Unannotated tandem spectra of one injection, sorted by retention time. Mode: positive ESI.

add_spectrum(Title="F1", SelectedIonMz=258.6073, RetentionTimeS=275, ms2={95.051: 56, 105.035: 999, 106.038: 108, 160.992: 93, 163.078: 416, 164.081: 52, 179.005: 283, 197.015: 534, 198.018: 47, 215.026: 648, 216.030: 49})

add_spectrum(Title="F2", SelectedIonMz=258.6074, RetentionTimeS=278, ms2={85.030: 79, 95.051: 43, 105.035: 920, 106.038: 87, 160.994: 225, 162.115: 83, 163.078: 340, 179.004: 372, 191.062: 60, 197.015: 729, 198.018: 73, 215.026: 999, 216.030: 117, 233.036: 68})

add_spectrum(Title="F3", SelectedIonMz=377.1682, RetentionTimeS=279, ms2={105.035: 350, 145.072: 132, 160.994: 114, 163.078: 148, 179.004: 266, 191.062: 137, 197.015: 501, 197.087: 249, 198.019: 57, 206.091: 157, 209.073: 142, 215.026: 811, 216.031: 58, 233.037: 64, 255.056: 43, 258.106: 999, 259.106: 62, 277.079: 109, 295.090: 551, 296.091: 56, 313.101: 302})

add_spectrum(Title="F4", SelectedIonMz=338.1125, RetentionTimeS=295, ms2={97.067: 299, 105.034: 563, 107.086: 319, 109.103: 381, 125.098: 482, 127.114: 384, 131.086: 351, 135.119: 368, 149.133: 368, 153.094: 426, 159.076: 303, 167.111: 469, 177.097: 361, 197.018: 306, 215.029: 514, 227.148: 374, 274.186: 309, 318.206: 368, 318.244: 430, 336.194: 436, 336.229: 788, 338.114: 999})

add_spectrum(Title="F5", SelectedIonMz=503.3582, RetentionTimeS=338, ms2={97.104: 12, 109.101: 11, 123.081: 13, 123.117: 13, 125.095: 14, 133.099: 16, 137.094: 10, 139.114: 9, 149.098: 10, 149.132: 11, 227.132: 13, 247.088: 12, 261.114: 38, 263.080: 12, 267.156: 12, 285.069: 11, 353.200: 10, 371.205: 10, 500.316: 12, 501.289: 62, 501.342: 100, 503.359: 999})

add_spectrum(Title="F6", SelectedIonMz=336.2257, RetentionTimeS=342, ms2={91.055: 115, 93.071: 141, 105.035: 287, 107.084: 215, 119.086: 108, 121.101: 172, 131.085: 121, 135.117: 269, 145.100: 129, 149.062: 197, 153.024: 129, 195.102: 340, 204.102: 106, 245.069: 144, 247.094: 115, 294.245: 226, 334.239: 130, 336.228: 999})

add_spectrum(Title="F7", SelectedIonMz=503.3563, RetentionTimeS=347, ms2={95.086: 40, 105.031: 27, 107.087: 25, 109.100: 32, 111.081: 22, 119.084: 38, 133.098: 42, 135.116: 25, 147.119: 31, 149.062: 87, 187.147: 22, 233.081: 26, 259.135: 67, 261.111: 47, 293.218: 37, 303.159: 27, 317.174: 126, 353.203: 29, 389.232: 22, 501.187: 22, 501.343: 496, 503.358: 999})

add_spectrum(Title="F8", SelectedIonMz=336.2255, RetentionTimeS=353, ms2={95.085: 298, 109.102: 221, 119.081: 143, 121.101: 305, 133.101: 165, 137.096: 125, 145.099: 129, 149.062: 241, 151.112: 188, 153.088: 125, 177.092: 144, 183.069: 125, 195.097: 270, 215.021: 132, 229.076: 185, 241.077: 138, 247.089: 296, 273.103: 159, 276.233: 211, 294.243: 691, 334.214: 191, 336.225: 999})

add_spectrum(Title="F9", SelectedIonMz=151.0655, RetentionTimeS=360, ms2={77.039: 274, 95.049: 331, 105.035: 999, 106.039: 163, 149.060: 181})

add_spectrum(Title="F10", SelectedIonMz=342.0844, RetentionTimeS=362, ms2={95.049: 57, 105.034: 999, 106.038: 79, 149.060: 778, 150.064: 60, 150.985: 212, 163.076: 70, 168.996: 99, 177.001: 51, 186.224: 60, 194.976: 40, 195.011: 107, 212.986: 180, 230.995: 49, 239.002: 221, 265.017: 54, 283.028: 213})

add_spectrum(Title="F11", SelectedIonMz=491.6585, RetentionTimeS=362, ms2={105.034: 398, 149.060: 613, 150.063: 64, 179.002: 46, 197.013: 67, 215.024: 98, 267.056: 64, 285.066: 88, 334.099: 999, 335.102: 124, 371.082: 130, 389.093: 93, 475.109: 302, 476.112: 80})

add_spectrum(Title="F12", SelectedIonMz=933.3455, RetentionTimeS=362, ms2={469.050: 85, 619.228: 999, 620.232: 357, 621.230: 115, 637.239: 114, 638.241: 44})

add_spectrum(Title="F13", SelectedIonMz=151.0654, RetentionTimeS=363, ms2={77.039: 256, 95.049: 320, 105.035: 999, 106.038: 162, 149.061: 164})

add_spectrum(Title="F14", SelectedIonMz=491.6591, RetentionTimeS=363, ms2={105.034: 398, 149.060: 619, 150.064: 63, 179.002: 42, 197.014: 74, 215.024: 108, 267.056: 58, 285.066: 92, 334.099: 999, 335.102: 114, 371.083: 132, 389.093: 95, 475.109: 296, 476.113: 81})

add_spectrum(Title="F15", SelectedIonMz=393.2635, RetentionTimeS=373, ms2={95.085: 22, 107.085: 32, 109.101: 21, 119.082: 21, 135.080: 19, 149.062: 28, 159.118: 22, 303.230: 18, 335.193: 18, 337.212: 18, 353.199: 18, 355.218: 67, 371.211: 21, 373.227: 81, 391.245: 167, 393.263: 999})

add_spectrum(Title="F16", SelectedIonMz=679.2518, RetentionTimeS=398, ms2={335.220: 60, 337.105: 999, 338.109: 186, 365.137: 677, 366.140: 152})

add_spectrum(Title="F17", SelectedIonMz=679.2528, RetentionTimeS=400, ms2={163.074: 47, 335.216: 43, 337.106: 999, 338.108: 195, 365.137: 709, 366.140: 185, 676.402: 98, 676.902: 79, 677.414: 66})

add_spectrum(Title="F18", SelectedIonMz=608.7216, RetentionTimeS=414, ms2={89.061: 108, 121.066: 77, 133.088: 192, 144.079: 76, 166.093: 44, 177.114: 108, 247.209: 111, 291.236: 50, 317.213: 128, 407.210: 81, 451.237: 74, 495.263: 52, 605.433: 999, 606.436: 578})

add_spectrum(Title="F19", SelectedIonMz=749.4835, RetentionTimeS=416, ms2={89.062: 444, 102.070: 129, 121.068: 212, 124.084: 135, 133.090: 999, 144.081: 279, 147.084: 132, 155.104: 144, 165.095: 171, 166.095: 241, 177.117: 529, 188.108: 132, 221.145: 155, 247.213: 572, 248.216: 123, 291.241: 444, 407.216: 173, 451.242: 182, 495.270: 144, 746.461: 389, 746.973: 386, 747.478: 219})

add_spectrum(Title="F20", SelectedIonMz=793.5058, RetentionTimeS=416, ms2={89.062: 72, 121.068: 27, 124.084: 20, 133.090: 156, 144.081: 50, 147.085: 18, 165.095: 27, 166.096: 44, 177.117: 83, 188.108: 28, 210.123: 22, 221.145: 21, 247.213: 86, 291.240: 79, 292.244: 23, 407.216: 33, 451.243: 37, 495.270: 32, 790.489: 58, 791.001: 81, 791.514: 53, 793.498: 999})

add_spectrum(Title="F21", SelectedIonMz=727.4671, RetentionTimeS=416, ms2={89.062: 80, 102.070: 22, 121.068: 41, 124.084: 29, 133.089: 171, 144.081: 39, 147.084: 23, 155.104: 20, 165.095: 30, 166.095: 43, 177.118: 83, 188.109: 19, 221.145: 19, 247.213: 94, 291.240: 72, 407.216: 28, 451.243: 34, 495.270: 24, 724.448: 71, 724.954: 67, 725.457: 32, 727.457: 999})

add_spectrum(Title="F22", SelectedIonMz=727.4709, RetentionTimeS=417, ms2={87.047: 18, 89.062: 86, 102.071: 23, 121.069: 39, 124.085: 26, 133.090: 164, 144.082: 42, 147.085: 20, 165.097: 26, 166.096: 35, 177.118: 80, 188.110: 19, 221.146: 21, 247.214: 85, 291.242: 66, 407.218: 29, 451.246: 30, 495.275: 21, 724.452: 69, 724.955: 61, 725.460: 34, 727.461: 999})

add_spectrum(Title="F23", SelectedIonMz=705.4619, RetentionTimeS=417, ms2={89.062: 503, 102.071: 164, 121.069: 318, 124.085: 192, 133.090: 999, 144.082: 283, 147.085: 156, 155.104: 175, 165.097: 177, 166.096: 179, 177.118: 500, 188.109: 124, 221.146: 163, 247.214: 586, 291.241: 466, 365.148: 278, 407.217: 186, 451.244: 189, 495.273: 140, 702.438: 556, 702.939: 402, 703.445: 232})

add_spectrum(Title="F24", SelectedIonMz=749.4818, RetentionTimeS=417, ms2={89.062: 75, 121.068: 41, 124.085: 22, 133.090: 139, 144.082: 44, 146.099: 16, 147.085: 18, 165.097: 20, 166.096: 38, 177.118: 72, 188.110: 22, 221.147: 19, 247.214: 83, 291.242: 71, 292.245: 17, 407.219: 29, 451.245: 30, 495.272: 24, 746.465: 73, 746.970: 65, 747.478: 34, 749.475: 999})

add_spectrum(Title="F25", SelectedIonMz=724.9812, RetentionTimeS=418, ms2={85.104: 122, 87.047: 119, 89.062: 510, 102.071: 125, 121.069: 248, 124.085: 135, 133.090: 999, 144.082: 258, 147.086: 175, 155.105: 127, 165.097: 174, 166.096: 263, 177.118: 500, 188.109: 147, 221.146: 151, 247.214: 606, 248.218: 133, 291.242: 472, 407.217: 190, 451.246: 202, 495.274: 166, 721.494: 146})

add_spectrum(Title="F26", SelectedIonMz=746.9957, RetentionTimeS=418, ms2={85.103: 93, 89.062: 565, 102.071: 100, 121.069: 233, 124.085: 168, 131.075: 95, 133.090: 999, 144.082: 275, 147.086: 168, 165.097: 175, 166.096: 218, 175.102: 106, 177.118: 531, 188.111: 128, 221.147: 137, 247.214: 599, 248.217: 100, 291.242: 440, 407.216: 155, 451.247: 193, 483.386: 102, 495.273: 130})

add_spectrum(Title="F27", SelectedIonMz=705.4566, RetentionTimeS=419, ms2={87.047: 14, 89.063: 59, 102.071: 18, 121.069: 36, 124.085: 19, 133.091: 115, 144.082: 32, 147.086: 24, 165.097: 22, 166.097: 33, 177.119: 59, 221.147: 15, 247.215: 75, 291.243: 53, 365.150: 27, 407.219: 28, 451.248: 31, 495.274: 22, 702.440: 84, 702.944: 73, 703.444: 38, 705.450: 999})

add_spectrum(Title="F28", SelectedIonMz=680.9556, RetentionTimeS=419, ms2={89.063: 500, 102.071: 137, 121.069: 301, 124.085: 142, 133.091: 999, 144.083: 334, 147.086: 181, 165.097: 177, 166.097: 239, 177.119: 481, 188.111: 116, 221.146: 138, 247.215: 609, 248.218: 131, 291.243: 450, 337.117: 134, 365.150: 301, 407.220: 197, 451.247: 231, 495.274: 154, 677.468: 234, 678.473: 146})

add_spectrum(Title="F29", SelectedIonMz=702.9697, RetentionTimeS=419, ms2={89.063: 561, 102.071: 172, 121.069: 239, 124.084: 121, 131.075: 99, 133.091: 999, 144.083: 317, 147.086: 145, 149.101: 102, 155.105: 93, 165.097: 183, 166.096: 214, 177.119: 532, 188.111: 123, 221.146: 142, 247.215: 593, 248.220: 106, 291.243: 496, 365.149: 114, 407.218: 210, 451.247: 212, 495.275: 139})

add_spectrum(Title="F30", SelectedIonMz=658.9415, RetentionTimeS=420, ms2={85.104: 114, 87.047: 106, 89.063: 588, 102.071: 140, 121.069: 393, 124.085: 162, 133.091: 999, 144.083: 302, 147.086: 185, 149.101: 111, 165.097: 232, 166.097: 229, 177.119: 513, 188.111: 152, 221.147: 159, 247.215: 712, 248.218: 124, 291.243: 500, 292.245: 100, 407.219: 225, 451.247: 256, 495.274: 175})

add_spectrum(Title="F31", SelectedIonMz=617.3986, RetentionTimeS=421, ms2={89.063: 59, 102.071: 18, 121.069: 43, 133.090: 88, 144.083: 23, 147.086: 21, 165.096: 21, 166.097: 18, 177.118: 40, 247.215: 66, 291.242: 31, 319.236: 67, 393.984: 18, 407.219: 23, 451.249: 28, 478.003: 21, 540.025: 79, 558.035: 29, 614.384: 119, 614.885: 70, 615.387: 39, 617.392: 999})

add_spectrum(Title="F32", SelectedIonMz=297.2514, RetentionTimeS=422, ms2={67.056: 77, 79.056: 65, 81.072: 254, 83.088: 43, 91.057: 52, 93.073: 122, 95.088: 346, 107.088: 105, 109.104: 214, 119.089: 44, 121.105: 73, 123.120: 44, 127.115: 78, 135.120: 130, 137.136: 57, 149.136: 49, 153.132: 51, 155.147: 201, 169.127: 999, 170.130: 102, 279.242: 71})

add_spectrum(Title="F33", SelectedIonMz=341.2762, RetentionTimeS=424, ms2={105.036: 412, 163.080: 398, 164.082: 33, 339.228: 22, 341.276: 999})

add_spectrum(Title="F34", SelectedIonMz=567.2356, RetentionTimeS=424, ms2={89.062: 34, 111.121: 12, 121.069: 13, 133.089: 56, 177.117: 24, 221.143: 10, 233.084: 26, 241.224: 49, 247.213: 18, 347.120: 226, 348.124: 30, 371.235: 14, 407.214: 11, 445.195: 130, 446.198: 29, 451.243: 14, 563.880: 50, 564.383: 40, 564.422: 28, 565.354: 20, 567.236: 999})

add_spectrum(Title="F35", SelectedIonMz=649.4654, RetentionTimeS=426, ms2={89.062: 9, 133.089: 14, 337.113: 69, 338.118: 11, 351.173: 22, 353.209: 7, 353.277: 10, 368.187: 10, 369.183: 181, 370.184: 44, 371.185: 15, 371.221: 9, 387.191: 9, 646.403: 13, 647.414: 52, 649.466: 999})

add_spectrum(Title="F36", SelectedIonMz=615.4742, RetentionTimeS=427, ms2={319.232: 999, 320.236: 194})

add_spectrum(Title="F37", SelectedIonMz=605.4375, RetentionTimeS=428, ms2={89.062: 17, 121.067: 7, 133.088: 31, 144.080: 8, 166.093: 6, 177.117: 12, 221.142: 6, 279.239: 7, 309.249: 9, 319.233: 8, 333.198: 6, 365.144: 10, 371.220: 6, 602.225: 58, 602.382: 11, 603.225: 30, 603.384: 35, 605.438: 999})

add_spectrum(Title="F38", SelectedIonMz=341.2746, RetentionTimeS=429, ms2={105.036: 668, 163.079: 485, 339.229: 48, 341.274: 999})

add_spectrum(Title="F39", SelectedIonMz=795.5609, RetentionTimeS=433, ms2={133.089: 8, 792.609: 6, 793.543: 14, 795.561: 999})

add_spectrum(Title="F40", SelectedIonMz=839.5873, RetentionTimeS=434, ms2={89.062: 7, 133.088: 14, 177.115: 7, 835.632: 7, 836.638: 6, 837.570: 8, 839.588: 999})

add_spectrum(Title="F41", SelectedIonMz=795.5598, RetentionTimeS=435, ms2={133.088: 9, 792.616: 6, 793.546: 9, 795.561: 999})

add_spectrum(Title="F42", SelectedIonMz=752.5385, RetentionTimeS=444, ms2={751.536: 999, 752.539: 400})

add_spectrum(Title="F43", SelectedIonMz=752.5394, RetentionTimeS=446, ms2={751.535: 999, 752.539: 394})

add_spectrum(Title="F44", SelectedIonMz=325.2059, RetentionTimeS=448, ms2={93.073: 26, 147.041: 25, 179.007: 36, 205.018: 59, 207.020: 45, 222.027: 32, 247.055: 35, 249.048: 45, 251.081: 29, 269.134: 51, 293.075: 35, 325.207: 999})

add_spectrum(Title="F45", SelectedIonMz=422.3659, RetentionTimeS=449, ms2={134.987: 99, 152.998: 413, 162.983: 328, 180.994: 999, 181.997: 42, 199.005: 151, 237.058: 45})

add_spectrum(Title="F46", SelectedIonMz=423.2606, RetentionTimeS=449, ms2={134.987: 115, 152.998: 453, 162.983: 344, 180.994: 999, 181.997: 44, 199.005: 146, 237.058: 43})

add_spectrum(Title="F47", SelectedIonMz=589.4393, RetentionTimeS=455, ms2={409.354: 10, 531.396: 14, 547.364: 6, 587.428: 16, 589.438: 999})

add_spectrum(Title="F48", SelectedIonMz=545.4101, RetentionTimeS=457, ms2={487.370: 22, 488.373: 8, 503.334: 6, 543.397: 14, 545.411: 999})

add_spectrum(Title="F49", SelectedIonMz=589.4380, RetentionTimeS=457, ms2={409.354: 11, 410.359: 6, 531.394: 14, 547.364: 7, 587.423: 25, 589.438: 999})

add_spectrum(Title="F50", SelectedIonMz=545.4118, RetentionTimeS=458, ms2={487.371: 11, 503.336: 6, 543.397: 28, 545.412: 999})

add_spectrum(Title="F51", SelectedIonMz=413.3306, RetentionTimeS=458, ms2={277.103: 6, 355.287: 10, 397.303: 6, 411.320: 11, 413.332: 999})

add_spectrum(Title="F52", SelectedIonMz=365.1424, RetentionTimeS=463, ms2={89.061: 72, 243.106: 87, 363.246: 54, 365.143: 999})

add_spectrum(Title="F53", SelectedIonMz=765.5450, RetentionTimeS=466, ms2={89.061: 6, 133.089: 9, 337.109: 15, 355.287: 6, 762.587: 5, 763.507: 6, 763.539: 7, 765.546: 999})

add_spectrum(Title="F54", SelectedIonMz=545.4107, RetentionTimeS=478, ms2={121.065: 7, 133.088: 6, 165.090: 7, 289.253: 5, 333.286: 5, 337.113: 25, 505.344: 8, 543.393: 16, 545.411: 999})

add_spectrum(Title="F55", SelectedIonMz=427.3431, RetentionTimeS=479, ms2={95.089: 20, 107.084: 19, 121.101: 19, 135.118: 18, 144.094: 15, 145.104: 21, 157.104: 21, 159.118: 29, 161.134: 21, 243.178: 34, 259.210: 22, 269.233: 15, 273.225: 51, 311.299: 45, 364.313: 14, 381.262: 15, 381.320: 300, 382.324: 68, 383.326: 23, 393.353: 15, 425.347: 30, 427.343: 999})

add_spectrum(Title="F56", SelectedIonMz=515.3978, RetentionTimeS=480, ms2={233.080: 16, 512.367: 27, 513.373: 73, 515.397: 999})

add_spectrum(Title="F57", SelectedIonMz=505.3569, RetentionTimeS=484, ms2={101.061: 9, 111.044: 7, 119.086: 5, 127.036: 8, 156.077: 10, 337.169: 20, 377.202: 17, 501.388: 11, 502.276: 7, 502.328: 8, 502.386: 118, 503.300: 6, 503.350: 29, 503.388: 36, 505.357: 999})

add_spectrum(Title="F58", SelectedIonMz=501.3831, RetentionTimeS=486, ms2={442.218: 6, 498.285: 14, 499.364: 10, 501.384: 999})

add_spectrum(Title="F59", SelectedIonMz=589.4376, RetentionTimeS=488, ms2={89.061: 10, 107.088: 11, 133.086: 17, 165.093: 12, 177.119: 12, 283.272: 12, 293.215: 10, 317.172: 21, 333.284: 11, 411.365: 18, 558.021: 25, 571.433: 11, 586.050: 14, 586.373: 14, 586.409: 12, 587.306: 14, 587.416: 45, 589.437: 999})

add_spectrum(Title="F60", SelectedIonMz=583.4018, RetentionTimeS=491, ms2={117.093: 30, 125.099: 13, 133.089: 26, 147.104: 12, 149.135: 14, 177.113: 14, 189.114: 12, 267.159: 20, 337.112: 14, 371.243: 15, 389.256: 12, 447.301: 22, 483.374: 12, 505.340: 20, 558.026: 28, 563.380: 22, 580.390: 23, 581.409: 55, 583.402: 999})

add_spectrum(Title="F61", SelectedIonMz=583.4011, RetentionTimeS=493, ms2={89.061: 18, 117.092: 32, 133.087: 29, 152.998: 29, 175.135: 22, 177.127: 19, 199.004: 18, 233.176: 18, 235.000: 29, 262.999: 55, 264.003: 29, 267.161: 36, 309.203: 16, 317.178: 26, 337.115: 16, 558.022: 64, 580.354: 17, 580.393: 18, 580.429: 30, 581.412: 74, 583.403: 999})

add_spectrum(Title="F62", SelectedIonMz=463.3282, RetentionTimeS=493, ms2={83.086: 18, 133.102: 20, 149.131: 15, 337.111: 16, 443.365: 15, 461.333: 204, 463.325: 999})

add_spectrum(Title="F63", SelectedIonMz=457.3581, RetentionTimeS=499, ms2={109.101: 46, 123.119: 80, 135.118: 68, 149.136: 54, 161.134: 64, 187.155: 55, 201.166: 60, 437.348: 62, 439.355: 47, 455.262: 47, 455.320: 67, 455.356: 128, 457.355: 999})

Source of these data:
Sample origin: Homo sapiens
Instrument: maXis
Preparation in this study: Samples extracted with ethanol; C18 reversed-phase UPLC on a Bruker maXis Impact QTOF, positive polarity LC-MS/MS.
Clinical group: healthy late preterm infant
Method: C18 RP-UPLC maXis Impact positive mode
Material: feces
Accession: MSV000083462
